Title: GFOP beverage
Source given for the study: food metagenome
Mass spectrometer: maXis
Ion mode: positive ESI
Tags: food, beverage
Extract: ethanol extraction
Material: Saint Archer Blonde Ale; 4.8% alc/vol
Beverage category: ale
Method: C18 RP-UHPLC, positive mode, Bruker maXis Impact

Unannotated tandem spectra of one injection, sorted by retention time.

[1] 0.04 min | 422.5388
strong (>30%): 149.0125 131.0015 167.0221 413.9756
medium (5-30%): 393.9703

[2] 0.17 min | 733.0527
strong (>30%): 622.0281 644.0096 131.0024 149.0130
medium (5-30%): 377.0179 115.0348 167.0227 623.0327 602.0228 697.9937 645.0024

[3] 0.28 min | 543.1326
strong (>30%): 543.1319 365.1047
medium (5-30%): 366.1104 152.0554 234.0990
weak (<5%): 127.0433 203.0529 297.1487 540.2319 258.1099

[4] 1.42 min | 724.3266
strong (>30%): 724.3240
medium (5-30%): 561.2621
weak (<5%): 269.1267

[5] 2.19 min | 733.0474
strong (>30%): 622.0297 644.0098 131.0009 377.0181
medium (5-30%): 149.0123 167.0246 602.0275

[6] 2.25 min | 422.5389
strong (>30%): 149.0098 131.0004 167.0229 420.1584

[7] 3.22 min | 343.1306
strong (>30%): 343.1313
medium (5-30%): 213.0667 325.1237 86.0988 269.0594 110.0742

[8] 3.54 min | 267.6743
strong (>30%): 120.0815 103.0556
medium (5-30%): 175.1192 121.0840 131.0007 185.0992
weak (<5%): 239.1498 130.0686 229.1540 72.0821 112.0855 257.1611 115.0839 149.0117 158.0926 93.0708 70.0657 116.0719

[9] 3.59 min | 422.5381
strong (>30%): 131.0012 149.0115 120.0822 136.0736 167.0253

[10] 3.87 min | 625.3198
strong (>30%): 622.0287
medium (5-30%): 623.0325 540.0063 477.9897
weak (<5%): 558.0161 475.9947

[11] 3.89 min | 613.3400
strong (>30%): 613.3411
medium (5-30%): 284.1607 397.2448 496.3164
weak (<5%): 185.0948 120.0823 369.2521 136.0745 266.1479 159.1118 157.0991 468.3160 116.0701 285.1619 141.1030 398.2454 213.1647 497.3148

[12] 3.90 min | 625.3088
strong (>30%): 622.0290
medium (5-30%): 623.0317 540.0055
weak (<5%): 477.9895 558.0164 393.9705 475.9941

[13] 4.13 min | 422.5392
strong (>30%): 131.0019 149.0113 167.0211
medium (5-30%): 376.5164 308.4912

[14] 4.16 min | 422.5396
strong (>30%): 131.0023 149.0136
medium (5-30%): 167.0218 269.9341

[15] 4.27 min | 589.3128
strong (>30%): 589.3116 586.3040
medium (5-30%): 586.8047 587.3057 558.0127 437.2319 586.0436 120.0831
weak (<5%): 461.1779

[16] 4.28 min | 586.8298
strong (>30%): 558.0170 133.0880 393.2116 87.0442 110.0741 120.0827
medium (5-30%): 461.1740 211.1485

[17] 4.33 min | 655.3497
strong (>30%): 655.3520
medium (5-30%): 652.3453 652.8474 653.3507 120.0807 86.0974
weak (<5%): 305.1575 130.0513

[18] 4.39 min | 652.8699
strong (>30%): 133.0863 481.2602 201.1216 159.0916 437.2310 129.1026

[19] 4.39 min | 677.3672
strong (>30%): 677.3642
medium (5-30%): 133.0865 674.3595 674.8643 86.0971
weak (<5%): 339.2064 675.2872

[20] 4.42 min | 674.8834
strong (>30%): 133.0835 437.2380 89.0593 481.2641 349.1834 394.2228 120.0783 261.1305

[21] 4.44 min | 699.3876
strong (>30%): 699.3772
medium (5-30%): 696.3660 696.8699 697.3734
weak (<5%): 437.2393 133.0861 287.1504 525.2908 129.1039 120.0831 177.1141 613.3317 201.1231 481.2664 183.1491 349.1872 228.1355

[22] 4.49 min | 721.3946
strong (>30%): 721.3893
medium (5-30%): 133.0873 718.3856 718.8912 719.3793 177.1093
weak (<5%): 110.0716 144.0784

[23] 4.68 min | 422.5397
strong (>30%): 131.0024 149.0127 167.0241
medium (5-30%): 112.9916

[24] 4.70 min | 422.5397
strong (>30%): 149.0133 131.0031 167.0232
medium (5-30%): 297.4878 317.4826

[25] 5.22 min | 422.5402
strong (>30%): 131.0020 149.0124 167.0258
medium (5-30%): 98.9766 245.9362 393.9653

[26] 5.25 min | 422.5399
strong (>30%): 131.0021 149.0132
medium (5-30%): 393.9729 98.9739

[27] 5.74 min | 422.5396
strong (>30%): 149.0117 130.9998 167.0220
medium (5-30%): 393.9719 98.9789

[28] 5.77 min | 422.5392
strong (>30%): 131.0012 149.0133
medium (5-30%): 167.0233 351.9637

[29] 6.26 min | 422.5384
strong (>30%): 131.0006 149.0117
medium (5-30%): 112.9913 150.0135 334.1658 109.0654

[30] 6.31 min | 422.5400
strong (>30%): 149.0136 131.0031 167.0248 261.1113 112.9918 98.9740
